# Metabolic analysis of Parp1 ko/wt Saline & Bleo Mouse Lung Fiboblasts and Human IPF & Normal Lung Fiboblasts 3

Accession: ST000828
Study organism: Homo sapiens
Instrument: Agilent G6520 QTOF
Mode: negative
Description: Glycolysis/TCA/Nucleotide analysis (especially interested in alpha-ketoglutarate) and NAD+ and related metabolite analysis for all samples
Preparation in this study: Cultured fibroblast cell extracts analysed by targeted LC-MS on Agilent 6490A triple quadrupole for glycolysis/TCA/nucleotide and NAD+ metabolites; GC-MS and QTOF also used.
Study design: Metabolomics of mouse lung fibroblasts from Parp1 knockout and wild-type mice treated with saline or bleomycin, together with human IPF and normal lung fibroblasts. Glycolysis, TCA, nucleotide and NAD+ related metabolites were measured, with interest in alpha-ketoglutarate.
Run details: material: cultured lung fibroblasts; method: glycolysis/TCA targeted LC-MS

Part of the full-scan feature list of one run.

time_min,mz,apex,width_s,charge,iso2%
28.48,174.988,9.5e2,26,-,-
28.48,183.003,6.5e2,11,-,-
28.48,725.520,6.1e2,22,-,-
28.48,994.026,5.8e2,37,-,-
28.50,288.907,1.0e3,40,-,-
28.50,728.994,8.3e2,34,-,-
28.51,332.913,6.3e2,8,-,-
28.51,130.088,6.0e2,35,-,-
28.53,1008.010,8.0e2,25,-,-
28.53,92.927,6.8e2,39,-,-
28.53,380.989,6.1e2,25,-,-
28.53,192.957,6.0e2,19,-,-
28.53,487.280,5.8e2,7,-,-
28.53,603.957,5.8e2,55,-,-
28.55,209.067,6.2e2,11,-,-
28.56,174.953,1.1e3,14,-,-
28.56,116.970,9.5e2,21,-,-
28.56,423.092,8.7e2,23,-,-
28.58,269.246,7.9e2,60,-,-
28.60,242.217,6.1e2,13,-,-
28.60,1010.018,6.1e2,71,-,-
28.63,312.906,9.1e2,48,-,-
28.65,271.157,9.7e2,26,-,-
28.68,293.177,1.6e3,151,-,-
28.68,325.018,8.6e2,20,-,-
28.68,435.082,7.9e2,35,-,-
28.70,724.483,6.6e2,10,-,-
28.71,121.031,1.1e3,54,-,-
28.71,305.020,1.1e3,57,-,-
28.71,263.055,1.0e3,19,-,-
28.71,223.021,7.5e2,7,-,-
28.73,286.911,1.7e3,119,-,-
28.73,265.147,9.9e2,45,-,-
28.73,174.986,7.6e2,10,-,-
28.73,151.055,7.2e2,23,-,-
28.73,155.946,6.5e2,19,-,-
28.75,271.153,9.8e2,17,-,-
28.75,234.923,7.9e2,36,-,-
28.75,250.038,6.4e2,27,-,-
28.75,357.928,6.1e2,12,-,-
28.75,723.495,6.1e2,14,-,-
28.75,113.020,5.8e2,7,-,-
28.78,174.955,1.1e3,11,-,-
28.78,209.071,7.7e2,6,-,-
28.78,211.064,6.6e2,48,-,-
28.80,171.102,1.4e3,21,-,-
28.81,199.169,8.3e2,28,-,-
28.81,250.981,6.5e2,23,-,-
28.81,968.992,5.8e2,13,-,-
28.83,195.032,6.5e2,11,-,-
28.86,284.266,1.2e3,18,-,-
28.86,984.976,5.9e2,10,-,-
28.88,280.978,5.8e2,17,-,-
28.90,174.957,9.1e2,10,-,-
28.93,235.180,1.5e3,129,-,-
28.93,271.085,7.2e2,14,-,-
28.95,274.051,1.0e3,74,-,-
28.95,209.067,6.9e2,21,-,-
28.95,487.294,6.3e2,33,-,-
28.95,250.042,5.7e2,8,-,-
28.96,330.923,1.0e3,11,-,-
28.96,316.062,6.3e2,9,-,-
28.98,174.990,8.2e2,13,-,-
28.98,339.030,6.3e2,7,-,-
29.00,281.246,1.2e3,52,-,-
29.00,250.982,6.2e2,6,-,-
29.01,271.088,6.9e2,13,-,-
29.03,271.157,9.7e2,23,-,-
29.03,135.895,5.9e2,21,-,-
29.05,176.986,1.1e3,39,-,-
29.08,174.986,6.5e2,8,-,-
29.08,715.972,6.3e2,48,-,-
29.08,339.024,6.0e2,19,-,-
29.10,174.953,1.1e3,18,-,-
29.10,856.977,9.3e2,49,-,-
29.10,151.053,8.1e2,7,-,-
29.10,357.929,7.1e2,8,-,-
29.10,113.019,6.5e2,11,-,-
29.13,262.057,6.6e2,8,-,-
29.15,263.055,1.0e3,12,-,-
29.15,724.485,7.8e2,10,2,-
29.16,856.983,8.5e2,5,-,-
29.16,435.083,7.5e2,36,-,-
29.18,174.990,7.5e2,5,-,-
29.18,150.935,5.9e2,8,-,-
29.20,209.934,7.0e2,37,-,-
29.21,265.145,8.3e2,15,-,-
29.23,258.920,1.6e3,82,-,-
29.23,279.229,6.3e2,42,-,-
29.23,723.487,6.2e2,14,-,-
29.25,128.034,1.3e3,125,-,-
29.25,136.933,1.1e3,19,-,-
29.25,195.030,6.5e2,11,-,-
29.25,314.908,6.2e2,9,-,-
29.26,423.088,6.4e2,25,-,-
29.26,250.039,6.0e2,15,-,-
29.28,828.982,6.4e2,13,-,-
29.28,935.963,6.2e2,12,-,-
29.28,305.245,5.8e2,21,-,-
29.30,227.201,1.4e3,24,-,-
29.30,357.931,7.9e2,12,-,-
29.30,603.959,6.2e2,30,-,-
29.31,693.969,8.2e2,20,-,-
29.31,177.042,7.4e2,7,-,-
29.31,309.173,6.8e2,21,-,-
29.33,288.906,7.1e2,11,-,-
29.35,248.041,1.4e3,13,-,-
29.38,325.016,1.1e3,26,-,-
29.38,276.049,5.7e2,30,-,-
29.40,152.934,8.2e2,12,-,-
29.40,209.064,6.1e2,19,-,-
29.40,757.981,6.1e2,53,-,-
29.41,209.069,7.3e2,19,-,-
29.41,150.937,6.2e2,11,-,-
29.41,250.980,6.2e2,24,-,-
29.43,121.032,1.3e3,56,-,-
29.43,150.934,6.9e2,49,-,-
29.43,309.170,6.1e2,11,-,-
29.45,262.061,6.2e2,26,-,-
29.45,142.020,6.2e2,8,-,-
29.48,265.145,7.4e2,8,-,-
29.48,309.176,6.7e2,15,-,-
29.48,174.986,6.7e2,20,-,-
29.50,417.070,8.2e2,23,-,-
29.50,336.898,6.0e2,50,-,-
29.51,316.063,6.0e2,14,-,-
29.53,325.015,8.9e2,19,-,-
29.53,608.100,6.3e2,11,-,-
29.53,155.946,5.8e2,14,-,-
29.55,151.052,8.7e2,16,-,-
29.55,223.023,6.5e2,10,-,-
29.55,332.914,6.2e2,25,-,-
29.58,345.086,1.1e3,15,-,-
29.58,271.084,9.9e2,15,-,-
29.58,192.957,5.9e2,34,-,-
29.58,487.293,5.8e2,26,-,-
29.60,116.970,1.3e3,58,-,-
29.61,174.954,9.2e2,20,-,-
29.63,417.074,8.5e2,28,-,-
29.63,177.039,7.3e2,8,-,-
29.63,211.063,6.9e2,14,-,-
29.65,330.917,9.8e2,37,-,-
29.65,136.934,8.0e2,15,-,-
29.65,177.042,7.0e2,7,-,-
29.65,257.235,5.8e2,30,-,-
29.66,263.051,1.2e3,21,-,-
29.66,347.007,7.7e2,36,-,-
29.66,897.025,7.1e2,7,-,-
29.68,174.957,1.1e3,13,-,-
29.68,269.248,7.6e2,8,-,-
29.70,129.091,9.6e2,104,-,-
29.70,305.015,6.3e2,9,-,-
29.71,325.019,7.6e2,17,-,-
29.71,339.029,6.2e2,6,-,-
29.71,316.060,5.9e2,7,-,-
29.75,312.171,1.2e3,118,-,-
29.75,209.932,8.3e2,16,-,-
29.75,225.078,7.8e2,27,-,-
29.75,723.489,6.7e2,17,-,-
29.76,248.044,1.5e3,143,-,-
29.76,130.085,9.9e2,10,-,-
29.76,724.487,8.8e2,39,-,-
29.76,242.216,6.4e2,29,-,-
29.78,935.963,1.3e3,5,-,-
29.78,305.021,1.3e3,18,-,-
29.78,693.971,8.8e2,47,-,-
29.78,897.015,8.5e2,34,-,-
29.78,195.034,7.7e2,25,-,-
29.78,223.019,7.6e2,33,-,-
29.78,347.011,7.0e2,13,-,-
29.78,757.973,6.5e2,10,-,-
29.78,380.984,5.8e2,10,-,-
29.80,174.955,8.2e2,15,-,-
29.80,725.508,8.0e2,50,-,-
29.80,271.086,7.4e2,72,-,-
29.81,174.952,1.1e3,7,-,-
29.81,288.907,7.6e2,21,-,-
29.81,968.993,5.8e2,10,-,-
29.83,151.051,6.5e2,5,-,-
29.83,152.935,6.5e2,27,-,-
29.83,351.220,6.1e2,17,-,-
29.85,271.225,5.9e2,21,-,-
29.86,435.082,8.5e2,86,-,-
29.86,309.175,7.9e2,38,-,-
29.86,271.158,7.7e2,31,-,-
29.86,724.985,5.9e2,16,-,-
29.90,603.957,6.6e2,9,-,-
29.90,272.884,5.8e2,21,-,-
29.91,171.136,1.7e3,73,-,-
29.91,177.040,8.7e2,9,-,-
29.93,288.910,6.5e2,6,-,-
29.93,249.158,5.8e2,10,-,-
29.95,176.989,8.0e2,34,-,-
29.96,174.989,1.1e3,41,-,-
29.96,136.934,9.9e2,27,-,-
29.96,209.066,6.8e2,26,-,-
29.98,312.907,7.2e2,44,-,-
30.00,330.923,7.0e2,6,-,-
30.01,253.216,1.5e3,133,-,-
30.03,608.101,6.1e2,18,2,-
30.05,263.053,1.4e3,97,-,-
30.05,935.961,8.8e2,9,-,-
30.05,113.019,7.0e2,22,-,-
30.05,209.070,6.7e2,8,-,-
30.05,303.230,6.7e2,22,-,-
30.05,225.079,6.4e2,9,-,-
30.06,152.930,6.3e2,9,-,-
30.08,330.917,9.8e2,63,-,-
30.08,1177.239,6.4e2,62,-,-
30.08,828.992,6.3e2,11,-,-
30.08,882.024,5.9e2,13,-,-
30.08,250.979,5.8e2,16,-,-
30.11,173.957,7.2e2,25,-,-
30.11,316.062,6.7e2,15,-,-
30.13,325.015,9.2e2,10,-,-
30.15,174.954,9.1e2,20,-,-
30.15,279.232,8.1e2,15,-,-
30.15,796.021,8.1e2,34,-,-
30.15,151.055,6.4e2,9,-,-
30.16,1008.005,1.1e3,81,-,-
30.16,999.012,9.8e2,24,-,-
30.16,357.930,9.2e2,16,-,-
30.16,693.977,8.5e2,7,-,-
30.16,884.005,7.1e2,115,-,-
30.16,250.041,6.9e2,26,-,-
30.18,227.201,1.5e3,73,-,-
30.18,325.182,8.6e2,49,-,-
30.18,417.072,7.3e2,41,-,-
30.18,724.494,7.0e2,4,-,-
30.21,171.102,8.5e2,5,-,-
30.23,129.091,9.0e2,13,-,-
30.25,199.169,8.8e2,24,-,-
30.26,250.037,7.9e2,10,-,-
30.26,288.908,7.2e2,83,-,-
30.28,299.002,9.0e2,75,-,-
30.28,723.490,6.9e2,22,-,-
30.30,940.999,1.7e3,8,-,-
30.30,978.976,1.2e3,155,-,-
30.30,693.966,8.9e2,5,-,-
30.30,968.988,6.4e2,6,-,-
30.30,882.017,6.0e2,14,-,-
30.30,201.038,5.8e2,6,-,-
30.30,1043.058,5.8e2,9,-,-
30.30,858.976,5.7e2,51,-,-
30.31,417.076,7.8e2,8,-,-
30.31,130.087,7.7e2,27,-,-
30.31,116.071,6.0e2,9,-,-
30.33,325.018,9.0e2,12,-,-
30.33,962.995,6.4e2,7,-,-
30.33,280.982,6.0e2,20,-,-
30.35,339.029,8.9e2,14,-,-
30.35,136.932,8.2e2,45,-,-
30.36,305.020,1.3e3,37,-,-
30.36,262.060,1.0e3,8,-,-
30.36,347.008,9.7e2,26,-,-
30.36,1177.238,8.3e2,7,-,-
30.36,177.039,8.0e2,16,-,-
30.36,593.977,7.5e2,56,-,-
30.36,271.158,6.6e2,14,-,-
30.40,279.230,6.1e2,30,-,-
30.41,274.051,1.3e3,78,-,-
30.41,279.234,6.1e2,8,-,-
30.43,209.069,7.2e2,22,-,-
30.45,195.031,7.7e2,21,-,-
30.45,223.019,7.2e2,18,-,-
30.45,984.991,6.4e2,9,-,-
30.45,469.944,5.8e2,61,-,-
30.48,780.025,1.1e3,38,-,-
30.48,1034.990,1.1e3,238,-,-
30.48,152.936,6.0e2,11,-,-
30.50,345.008,5.7e2,30,-,-
30.53,293.176,1.0e3,42,-,-
30.53,171.101,1.0e3,17,-,-
30.53,724.482,7.4e2,24,-,-
30.53,312.907,7.1e2,49,-,-
30.55,263.049,1.0e3,9,-,-
30.55,345.089,9.6e2,14,-,-
30.55,112.984,9.0e2,15,-,-
30.56,715.974,1.2e3,35,-,-
30.56,253.218,1.0e3,14,-,-
30.56,603.959,7.9e2,32,-,-
30.56,693.973,7.8e2,7,-,-
30.56,968.994,6.3e2,30,-,-
30.58,274.053,1.1e3,6,-,-
30.58,417.073,7.9e2,20,-,-
30.58,725.506,7.8e2,29,-,-
30.58,709.944,6.6e2,37,-,-
30.58,608.102,6.3e2,27,2,-
30.58,211.061,5.9e2,7,-,-
30.60,325.016,8.7e2,19,-,-
30.60,299.001,7.5e2,17,-,-
30.60,250.039,7.5e2,15,-,-
30.60,92.927,7.5e2,30,-,-
30.60,271.152,5.8e2,7,-,-
30.61,116.971,1.4e3,64,-,-
30.61,150.934,7.0e2,26,-,-
30.61,303.234,6.9e2,11,-,-
30.63,208.071,1.6e3,182,-,-
30.65,227.201,1.5e3,57,-,-
30.65,271.157,7.7e2,30,-,-
30.66,253.217,1.4e3,61,-,-
30.66,286.913,1.1e3,8,-,-
30.66,976.009,6.2e2,19,-,-
30.68,728.995,1.6e3,41,-,-
30.68,183.005,8.4e2,64,-,-
30.68,1036.063,5.8e2,23,-,-
30.68,142.020,5.7e2,17,-,-
30.70,143.106,1.3e3,102,-,-
30.70,284.266,1.3e3,115,-,-
30.70,347.005,8.0e2,8,-,-
30.70,828.987,7.3e2,34,-,-
30.70,423.091,6.8e2,29,-,-
30.70,1177.239,6.4e2,32,-,-
30.73,121.033,1.2e3,106,-,-
30.73,130.089,6.1e2,8,-,-
30.73,316.062,5.8e2,13,-,-
30.75,258.920,1.7e3,80,-,-
30.75,724.486,1.2e3,82,2,-
30.76,345.091,1.0e3,5,-,-
30.76,274.049,9.2e2,9,-,-
30.76,135.894,8.1e2,49,-,-
30.78,248.046,1.5e3,11,-,-
30.78,209.069,7.5e2,21,-,-
30.78,969.006,6.3e2,11,-,-
30.83,269.244,9.8e2,37,-,-
30.85,115.075,1.6e3,218,-,-
30.86,286.914,1.1e3,8,-,-
30.86,274.053,9.4e2,9,-,-
30.90,174.989,8.3e2,7,-,-
30.90,725.506,8.2e2,32,-,-
30.93,724.986,6.1e2,10,-,-
30.95,286.910,1.1e3,12,-,-
30.95,303.232,6.8e2,28,-,-
30.95,423.094,6.3e2,8,-,-
30.95,209.935,5.7e2,30,-,-
30.98,269.248,7.6e2,14,-,-
30.98,935.964,6.7e2,12,-,-
31.00,796.020,9.3e2,55,-,-
31.00,305.017,9.1e2,16,-,-
31.00,785.973,8.0e2,7,-,-
31.00,181.005,5.7e2,20,-,-
31.00,984.988,5.7e2,8,-,-
31.01,209.065,7.2e2,10,-,-
31.03,994.029,7.7e2,161,-,-
31.03,271.088,6.0e2,7,-,-
31.05,112.987,7.3e2,13,-,-
31.05,417.077,6.8e2,7,-,-
31.05,316.064,6.3e2,12,-,-
31.08,136.935,8.5e2,16,-,-
31.08,195.905,6.0e2,83,-,-
31.10,293.179,7.2e2,11,-,-
31.11,603.961,8.0e2,21,-,-
31.11,279.232,6.3e2,20,-,-
31.15,274.051,1.1e3,37,-,-
31.15,347.010,7.5e2,33,-,-
31.16,284.267,1.4e3,87,-,-
31.16,281.250,1.2e3,17,-,-
31.16,345.089,1.1e3,28,-,-
31.16,286.102,6.3e2,34,-,-
31.16,336.896,6.0e2,27,-,-
31.18,325.018,8.0e2,28,-,-
31.18,982.299,6.2e2,5,-,-
31.18,271.159,6.1e2,24,-,-
31.20,242.175,6.3e2,38,-,-
31.20,312.906,6.0e2,5,-,-
31.23,171.102,1.0e3,18,-,-
31.25,174.988,9.9e2,16,-,-
31.25,136.933,9.1e2,37,-,-
31.25,341.002,5.8e2,11,-,-
31.28,176.988,1.2e3,42,-,-
31.28,286.907,8.5e2,7,-,-
31.28,211.062,6.0e2,24,-,-
31.28,113.020,5.9e2,11,-,-
31.31,209.069,7.1e2,19,-,-
31.33,725.516,8.0e2,21,-,-
31.36,129.091,1.2e3,95,-,-
31.36,1008.014,1.0e3,11,-,-
31.36,195.030,6.7e2,12,-,-
31.38,305.022,8.0e2,13,-,-
31.38,249.975,5.9e2,59,-,-
31.40,223.018,9.4e2,44,-,-
31.40,173.957,8.0e2,90,-,-
31.40,150.933,6.7e2,20,-,-
31.40,312.170,6.2e2,35,-,-
31.40,312.911,5.9e2,13,-,-
31.41,269.246,8.3e2,36,-,-
31.41,417.076,8.3e2,14,-,-
31.41,113.020,6.7e2,21,-,-
31.43,174.989,7.6e2,22,-,-
31.43,305.247,6.5e2,21,-,-
31.43,142.017,5.8e2,9,-,-
31.45,280.977,5.8e2,6,-,-
31.46,724.982,7.6e2,24,-,-
31.48,725.506,8.7e2,29,-,-
31.48,345.090,8.6e2,11,-,-
31.48,435.082,8.6e2,99,-,-
31.48,265.144,6.9e2,29,-,-
31.50,227.200,1.5e3,17,-,-
31.50,312.906,8.1e2,38,-,-
31.51,417.068,9.3e2,7,-,-
